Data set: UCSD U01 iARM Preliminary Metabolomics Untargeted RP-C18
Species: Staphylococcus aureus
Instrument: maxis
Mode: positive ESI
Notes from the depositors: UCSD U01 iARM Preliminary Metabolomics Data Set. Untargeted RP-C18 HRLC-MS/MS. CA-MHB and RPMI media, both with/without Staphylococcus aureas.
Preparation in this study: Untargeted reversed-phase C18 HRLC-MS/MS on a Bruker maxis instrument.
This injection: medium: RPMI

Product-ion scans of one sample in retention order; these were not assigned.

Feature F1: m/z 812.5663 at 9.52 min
<pre>
  84.0688  14
  87.0460  100
  88.0492  17
  99.0804  14
  101.1042  15
  115.0749  14
  139.0781  16
  145.0907  20
  157.1237  37
  175.1341  29
  200.1234  58
  203.1296  84
  204.1322  21
  215.1438  16
  229.1464  16
  235.1660  14
  261.1719  24
  319.2100  32
  341.1915  31
  342.7869  18
  417.2544  21
  533.3387  14
  546.3622  15
  586.8356  14
  591.3636  20
  649.4135  24
  765.5050  18
  791.5262  17
  791.5703  23
  792.0405  29
</pre>

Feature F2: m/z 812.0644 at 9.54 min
<pre>
  87.0456  100
  99.0812  30
  100.0864  26
  117.0939  55
  145.0871  32
  157.1230  21
  200.1221  34
  203.1292  83
  229.1437  30
  233.1705  22
  255.1564  14
  261.1709  40
  263.1837  13
  291.2258  15
  306.8066  14
  313.2221  14
  341.1944  14
  357.1946  21
  417.2530  30
  457.2825  13
  487.3300  16
  504.0139  15
  515.3262  22
  531.3198  17
  533.3422  34
  592.3917  15
  689.4608  14
  747.4842  13
  765.4922  24
  791.5664  15
  792.0244  19
  812.0555  13
</pre>

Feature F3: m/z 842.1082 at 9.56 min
<pre>
  88.0500  37
  117.0901  71
  118.0975  26
  157.1046  49
  157.1220  24
  159.1368  26
  167.9242  25
  175.1068  27
  175.1335  54
  176.0735  27
  186.1231  58
  197.1213  24
  215.1582  31
  229.1356  26
  233.1762  100
  244.1675  50
  283.8498  23
  302.8082  28
  313.1985  38
  331.2181  24
  371.7332  27
  389.2513  73
  417.1091  26
  425.1498  23
  447.2855  29
  468.3227  24
  504.3264  26
  505.3447  40
  524.3338  29
  545.3586  25
  604.4323  24
  756.5577  24
  763.9904  22
  815.0498  24
</pre>

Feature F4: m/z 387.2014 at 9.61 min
<pre>
  80.9539  10
  107.9637  8
  109.0093  10
  114.8599  9
  130.9891  6
  143.1395  7
  153.0273  11
  170.9671  7
  179.0932  7
  181.1342  6
  206.1906  9
  207.0793  9
  209.1642  14
  216.0453  11
  216.9169  9
  217.0399  8
  219.7957  10
  224.1643  11
  271.1013  7
  275.0730  8
  283.1512  8
  283.2635  7
  290.9399  7
  295.1973  10
  305.2653  11
  341.1925  29
  342.2052  8
  343.2033  8
  384.1260  7
  384.1806  8
  384.2288  7
  384.3053  10
  385.1124  7
  385.2187  8
  385.2564  26
  387.2007  100
</pre>

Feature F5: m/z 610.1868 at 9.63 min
<pre>
  87.0465  11
  147.0665  15
  149.0462  15
  167.0560  34
  168.0573  7
  169.0515  9
  221.0867  18
  223.0661  9
  225.0453  7
  239.0958  44
  240.0997  14
  241.0947  7
  267.0018  21
  268.0014  9
  281.0491  17
  285.0095  32
  286.0164  11
  287.0147  15
  299.0656  50
  300.0638  25
  303.0215  9
  322.9787  7
  344.9803  15
  345.9732  9
  355.0707  100
  356.0735  41
  357.0685  22
  373.0802  11
  400.9901  9
  402.9823  8
  415.0396  19
  416.0310  9
  418.9968  27
  419.9984  17
  420.9918  7
  489.0646  10
</pre>

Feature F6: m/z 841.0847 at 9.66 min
<pre>
  87.0468  100
  88.0479  11
  99.0837  12
  117.0906  27
  118.0973  13
  145.0855  28
  146.0910  11
  157.1043  12
  175.1345  11
  200.1246  37
  203.1287  47
  229.1399  23
  233.1747  25
  258.1622  17
  261.1702  17
  273.2001  10
  287.2084  11
  289.1489  14
  291.2134  15
  313.2016  11
  319.2091  17
  356.7395  11
  384.9095  10
  400.1550  10
  400.7318  12
  417.2420  14
  417.2524  13
  475.2986  15
  476.2927  11
  525.3758  11
  529.3704  11
  534.3318  11
  649.4189  12
  707.4482  13
  836.1072  11
  841.0892  12
</pre>

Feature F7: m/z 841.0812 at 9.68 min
<pre>
  82.9478  19
  87.0463  100
  99.0792  21
  115.0775  21
  117.0912  52
  137.1062  19
  145.0889  38
  155.0751  21
  171.0969  20
  173.1259  19
  175.1356  46
  200.1244  40
  201.0279  20
  203.1285  69
  204.1574  23
  235.1747  21
  243.1585  25
  261.1741  19
  284.7173  24
  291.2144  33
  307.1540  20
  316.7142  23
  319.2118  25
  343.1294  24
  367.0672  19
  371.2726  19
  417.2496  24
  475.2910  25
  516.3426  21
  575.4003  20
  584.4050  23
  591.3807  27
  592.3738  19
  649.4200  28
  650.4086  35
  722.2544  19
</pre>

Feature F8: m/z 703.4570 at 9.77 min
<pre>
  46.0084  9
  80.9502  7
  87.0434  13
  117.0925  7
  119.0835  17
  148.0780  7
  165.9254  9
  176.0676  7
  186.1280  9
  191.1352  9
  198.8561  7
  205.9846  8
  216.8783  8
  222.9748  7
  229.0054  7
  256.8401  7
  259.1284  7
  263.1310  7
  273.2094  9
  284.8091  10
  289.0739  8
  330.9507  7
  368.7787  8
  395.8710  7
  429.3064  8
  449.2924  7
  475.2728  7
  478.3070  7
  496.8345  7
  534.3344  8
  569.3688  8
  611.9849  8
  700.0203  11
  700.4938  9
  701.5295  7
  703.4552  100
</pre>

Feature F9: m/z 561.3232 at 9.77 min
<pre>
  106.9681  12
  112.0373  11
  115.0749  12
  123.0563  9
  124.0927  13
  140.9122  15
  156.0368  13
  166.0611  10
  170.0296  11
  183.0625  9
  184.8880  10
  184.9799  10
  190.9000  11
  202.9063  9
  226.9523  9
  243.2077  11
  243.8498  12
  244.8504  11
  269.8289  12
  284.8208  11
  290.8443  9
  310.3146  10
  365.1419  9
  398.1684  12
  399.2203  11
  458.0444  10
  512.1083  10
  515.3215  11
  516.3176  15
  518.1589  10
  519.3093  14
  537.3577  18
  558.4921  10
  559.3845  83
  559.5190  83
  561.3256  100
</pre>

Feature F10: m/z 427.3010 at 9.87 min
<pre>
  90.9777  9
  90.9910  15
  107.9662  17
  138.9038  7
  140.0730  10
  140.9071  11
  166.9893  7
  175.0290  8
  176.0689  19
  176.0882  12
  177.0524  9
  178.9593  7
  184.8929  17
  185.9025  7
  186.8822  9
  202.8548  10
  203.9009  7
  204.0571  8
  216.0442  9
  222.1113  8
  226.9697  9
  227.1973  8
  231.0702  7
  232.0078  6
  241.0417  7
  242.8429  7
  293.1977  11
  315.1935  7
  335.1436  7
  338.3502  10
  338.8514  7
  354.8667  9
  367.3285  6
  368.2740  6
  369.1290  7
  427.3022  100
</pre>

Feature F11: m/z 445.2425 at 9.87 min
<pre>
  107.9673  15
  110.0344  12
  118.9733  10
  135.0072  15
  150.9312  14
  163.0211  10
  183.0620  12
  184.8875  32
  187.1459  12
  188.0281  10
  189.1665  15
  203.0956  9
  216.9265  12
  226.1139  10
  238.9599  12
  249.0703  11
  253.0201  10
  266.0762  13
  267.0434  15
  281.1316  11
  284.8134  11
  309.3480  12
  325.9134  14
  328.0918  10
  341.1873  12
  343.1685  15
  345.1895  11
  385.1715  12
  388.1947  11
  399.2366  27
  418.1627  11
  438.3274  13
  443.2964  27
  443.3329  39
  443.4030  19
  445.2409  100
</pre>

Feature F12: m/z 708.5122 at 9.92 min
<pre>
  80.9481  3
  85.1066  3
  128.9976  3
  158.9702  3
  177.0099  3
  177.0654  3
  218.9243  4
  226.9485  3
  339.7336  3
  383.1361  3
  384.1399  3
  407.1582  3
  439.2039  12
  440.2037  7
  495.2652  78
  496.2691  36
  496.3633  3
  497.2732  5
  539.1268  3
  551.3282  100
  551.4193  4
  552.3303  40
  553.3341  7
  607.3911  84
  608.3968  40
  609.3972  10
  610.3928  3
  630.8031  3
  663.4528  66
  664.4577  49
  665.4587  9
  705.4429  3
  705.8101  5
  705.9701  3
  706.1323  3
  708.5152  3
</pre>

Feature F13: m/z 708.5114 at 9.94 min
<pre>
  80.9516  2
  162.0475  2
  216.9194  3
  242.8423  3
  383.1470  3
  406.9490  2
  439.2042  17
  440.2025  8
  442.7700  3
  495.2641  85
  496.2670  31
  497.2753  5
  551.3279  100
  552.3315  38
  553.3350  5
  607.0540  3
  607.3902  80
  607.4568  5
  608.3930  32
  609.3922  10
  663.4532  57
  664.4583  35
  664.5377  2
  665.4574  12
  705.7969  4
  708.5134  3
</pre>
